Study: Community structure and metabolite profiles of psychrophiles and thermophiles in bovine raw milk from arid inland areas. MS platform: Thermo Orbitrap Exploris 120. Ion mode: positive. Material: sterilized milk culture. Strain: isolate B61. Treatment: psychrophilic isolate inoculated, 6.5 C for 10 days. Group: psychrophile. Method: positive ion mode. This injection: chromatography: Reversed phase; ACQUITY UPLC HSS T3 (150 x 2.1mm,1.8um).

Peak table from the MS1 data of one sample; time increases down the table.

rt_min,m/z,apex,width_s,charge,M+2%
0.66,262.008,1.3e5,3,-,-
0.66,383.930,1.2e5,2,-,-
0.66,140.028,1.1e5,3,-,-
0.66,131.521,9.9e4,1,-,-
0.66,232.923,9.6e4,4,-,-
0.66,384.927,9.4e4,2,-,-
0.66,200.938,8.9e4,3,-,-
0.66,188.979,8.6e4,4,-,-
0.66,148.515,7.5e4,2,-,-
0.66,134.045,7.3e4,2,-,-
0.66,164.041,6.4e4,3,-,-
0.66,216.003,5.9e4,2,-,-
0.66,118.035,4.7e5,4,-,-
0.66,249.926,4.5e5,4,1,-
0.66,140.996,4.4e5,4,-,-
0.66,182.962,4.3e5,3,-,-
0.66,385.876,4.3e5,2,1,47
0.66,400.940,3.7e5,2,-,-
0.66,148.028,3.7e5,4,-,-
0.66,425.953,3.6e5,2,1,-
0.66,424.957,3.4e5,2,-,-
0.66,130.522,3.3e5,3,-,-
0.66,145.955,2.8e5,4,-,-
0.66,398.907,2.8e5,2,-,-
0.66,288.957,2.8e5,2,1,-
0.66,245.948,2.7e5,4,-,-
0.66,401.940,2.6e5,2,-,-
0.66,402.937,2.4e5,2,-,-
0.66,220.981,2.4e5,2,-,-
0.66,302.936,2.1e5,3,-,-
0.66,270.947,2.1e5,3,-,-
0.66,282.031,2.0e5,3,-,-
0.66,100.967,1.8e5,3,-,-
0.66,310.976,1.8e5,3,-,-
0.66,261.971,1.7e5,3,-,-
0.66,229.943,1.4e5,4,-,-
0.66,426.901,1.4e5,2,-,-
0.66,268.948,1.4e5,3,-,-
0.66,399.907,1.3e5,2,-,-
0.66,183.964,1.3e5,2,-,-
